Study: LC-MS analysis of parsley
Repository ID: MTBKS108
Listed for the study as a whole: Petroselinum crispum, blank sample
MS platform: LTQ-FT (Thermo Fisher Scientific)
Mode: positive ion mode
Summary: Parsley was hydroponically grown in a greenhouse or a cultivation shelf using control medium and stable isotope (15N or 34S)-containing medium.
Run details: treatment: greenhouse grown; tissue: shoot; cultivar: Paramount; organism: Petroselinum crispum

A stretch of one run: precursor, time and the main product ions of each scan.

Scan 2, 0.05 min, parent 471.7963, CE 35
140.041  71, 140.055  86, 152.999  65, 157.964  65, 178.145  75, 178.165  70, 178.225  81, 178.232  65, 309.220  69, 340.788  73, 403.492  94, 410.477  98, 432.862  78, 432.970  100

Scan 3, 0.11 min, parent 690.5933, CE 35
209.944  41, 282.972  35, 301.062  47, 301.181  41, 315.741  65, 381.066  100, 458.166  38, 479.100  42, 480.404  37, 525.943  37, 547.549  38, 583.980  37, 584.055  42, 675.321  47

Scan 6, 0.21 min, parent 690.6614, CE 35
194.809  64, 243.836  43, 275.986  37, 425.021  100, 446.742  50, 480.472  85, 507.047  49, 512.977  48, 525.151  40, 525.268  45, 525.502  46, 526.034  43, 649.906  38, 650.478  37

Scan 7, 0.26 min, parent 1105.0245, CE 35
555.380  21, 589.268  34, 589.358  24, 589.469  27, 613.696  25, 690.654  100, 698.996  24, 715.695  24, 883.224  33, 920.871  49, 923.557  25, 923.849  25, 937.153  22, 938.646  26

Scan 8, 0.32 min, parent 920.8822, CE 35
293.083  75, 433.220  100, 469.255  87, 540.143  74, 540.211  84, 557.467  81, 568.189  77, 574.134  74, 609.536  73, 609.590  77, 631.835  79, 644.097  80, 644.310  74, 649.195  83

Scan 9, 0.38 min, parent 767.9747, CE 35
295.762  80, 317.184  87, 366.057  63, 388.370  59, 416.847  61, 430.679  60, 447.811  65, 480.477  100, 512.548  58, 515.211  64, 552.364  74, 590.726  68, 613.808  61, 711.227  63

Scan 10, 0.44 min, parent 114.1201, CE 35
50.915  67, 58.005  56, 59.059  41, 59.062  35, 64.883  52, 75.102  42, 90.981  39, 90.990  58, 92.891  52, 100.859  42, 104.917  100, 112.095  87

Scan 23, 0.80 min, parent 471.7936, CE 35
150.150  74, 216.061  100, 218.110  80, 241.271  77, 260.986  96, 290.698  96, 290.779  96, 290.785  95, 290.806  78, 364.692  73, 364.876  78, 374.463  73, 381.790  78, 446.972  80

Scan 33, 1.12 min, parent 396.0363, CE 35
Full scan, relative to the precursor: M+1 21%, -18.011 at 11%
100.984  73, 139.151  50, 146.194  42, 156.907  44, 170.128  43, 170.162  75, 217.033  53, 226.938  42, 280.065  45, 315.727  100, 317.113  49, 340.028  53, 342.816  73, 361.710  87

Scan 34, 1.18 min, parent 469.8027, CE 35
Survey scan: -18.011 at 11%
139.008  85, 170.958  57, 170.972  76, 175.122  55, 176.896  100, 212.788  73, 215.781  55, 326.982  61, 327.054  68, 362.919  52, 363.015  73, 442.501  57, 442.967  75, 453.204  55

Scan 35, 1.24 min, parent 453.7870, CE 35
188.919  77, 188.928  81, 251.140  86, 259.012  79, 268.321  100, 289.690  83, 302.295  75, 304.006  73, 304.049  88, 359.696  87, 382.732  75, 382.965  85, 398.770  81, 398.899  75

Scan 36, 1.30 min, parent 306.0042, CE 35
79.042  44, 82.934  49, 108.884  64, 120.080  48, 120.086  41, 120.099  52, 160.200  40, 201.188  73, 201.220  55, 263.116  100, 276.693  50, 276.721  44, 293.894  47, 293.904  44

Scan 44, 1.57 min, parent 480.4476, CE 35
133.955  43, 186.797  55, 191.781  42, 199.094  44, 204.183  41, 206.194  42, 206.248  52, 245.107  53, 296.807  46, 311.342  52, 315.721  100, 381.128  40, 427.770  45, 430.342  63

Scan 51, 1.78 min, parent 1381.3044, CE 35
417.791  29, 468.980  33, 485.724  43, 513.820  34, 637.527  33, 642.379  64, 920.845  100, 959.623  28, 961.128  34, 961.525  44, 1227.777  58, 1284.400  39, 1285.041  42, 1285.311  35

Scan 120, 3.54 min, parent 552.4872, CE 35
168.075  34, 180.809  47, 315.718  72, 334.829  39, 414.665  54, 441.143  58, 480.155  47, 521.596  41, 521.780  35, 521.898  32, 526.193  100

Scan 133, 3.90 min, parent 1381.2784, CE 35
403.775  32, 460.278  33, 460.453  70, 517.162  35, 529.355  34, 529.645  34, 552.616  42, 607.568  43, 618.330  37, 886.338  33, 920.872  100, 987.706  72, 1293.669  35, 1293.932  32

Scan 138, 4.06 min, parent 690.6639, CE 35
222.807  45, 337.705  75, 347.922  51, 452.441  45, 480.373  49, 484.303  74, 484.495  41, 490.778  48, 502.301  100, 581.709  47, 646.638  45, 647.100  52, 676.356  45, 677.008  44

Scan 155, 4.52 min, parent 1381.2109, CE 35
410.739  63, 442.163  31, 510.247  34, 510.382  31, 560.551  57, 605.587  52, 691.267  31, 768.748  59, 849.991  100, 1027.648  35, 1028.975  44, 1029.141  33, 1102.204  31, 1364.609  35

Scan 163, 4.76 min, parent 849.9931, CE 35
281.695  50, 330.278  59, 330.373  49, 382.054  48, 453.299  43, 502.300  100, 536.347  46, 565.402  62, 610.465  58, 610.634  46, 613.799  51, 614.207  44, 773.161  77, 792.809  55

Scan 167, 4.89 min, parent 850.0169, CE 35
238.265  50, 291.325  65, 315.737  100, 499.007  59, 517.621  50, 581.408  54, 581.735  64, 614.061  50, 629.859  69, 674.642  50, 674.910  50, 687.952  52, 688.235  53, 690.497  59

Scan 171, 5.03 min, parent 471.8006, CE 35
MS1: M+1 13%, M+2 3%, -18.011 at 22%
141.952  58, 141.956  38, 166.171  43, 181.995  50, 207.217  38, 235.014  48, 321.903  44, 334.879  44, 337.793  40, 355.978  43, 394.676  66, 430.112  35, 430.219  100, 430.355  36

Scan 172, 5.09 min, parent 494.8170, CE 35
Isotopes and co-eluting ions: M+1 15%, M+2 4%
155.843  50, 158.049  52, 175.197  54, 205.757  59, 221.967  59, 278.132  51, 278.870  70, 305.798  61, 315.737  100, 365.045  56, 390.059  49, 391.915  52, 394.662  74, 394.682  48

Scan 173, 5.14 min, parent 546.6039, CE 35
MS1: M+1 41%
143.811  69, 173.914  82, 236.851  65, 246.101  66, 291.156  68, 331.395  73, 403.667  100, 403.815  88, 414.684  76, 427.267  72, 430.261  86, 430.459  84, 493.106  92, 521.637  75

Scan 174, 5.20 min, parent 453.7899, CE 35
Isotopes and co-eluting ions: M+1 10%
135.078  76, 146.133  64, 165.798  88, 165.864  89, 190.164  72, 231.969  100, 259.871  77, 277.040  73, 277.046  72, 296.888  95, 327.780  79, 350.246  87, 392.360  99, 441.881  64

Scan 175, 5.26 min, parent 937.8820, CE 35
327.732  58, 402.966  47, 413.869  47, 454.256  53, 480.220  66, 480.388  48, 489.057  53, 589.448  51, 677.330  53, 736.822  48, 789.363  100, 789.576  58, 877.640  53, 931.362  54

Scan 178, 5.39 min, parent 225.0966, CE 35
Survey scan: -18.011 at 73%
61.980  8, 67.056  7, 78.088  6, 88.071  11, 99.089  7, 129.897  7, 129.921  6, 143.077  9, 145.980  8, 183.962  32, 183.970  21, 184.055  100, 207.102  15, 209.030  12

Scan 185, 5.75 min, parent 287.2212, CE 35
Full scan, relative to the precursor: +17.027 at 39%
77.987  16, 78.030  18, 78.033  15, 98.961  14, 110.948  20, 121.060  20, 142.038  16, 161.840  18, 182.858  15, 195.062  19, 203.034  100, 222.968  31, 234.974  16, 271.953  14

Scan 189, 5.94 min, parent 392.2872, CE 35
103.921  23, 130.991  25, 149.023  100, 150.027  41, 160.812  21, 176.213  22, 194.019  24, 198.941  20, 211.944  30, 279.157  29, 280.163  51, 290.983  20, 320.305  26, 322.194  31

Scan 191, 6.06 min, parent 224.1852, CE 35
65.945  3, 88.917  2, 97.906  2, 121.954  2, 123.904  4, 125.972  3, 134.025  3, 134.031  2, 178.080  2, 178.087  2, 182.962  100, 183.012  2, 200.973  5, 207.159  22

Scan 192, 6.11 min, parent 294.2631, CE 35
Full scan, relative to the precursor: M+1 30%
249.206  100
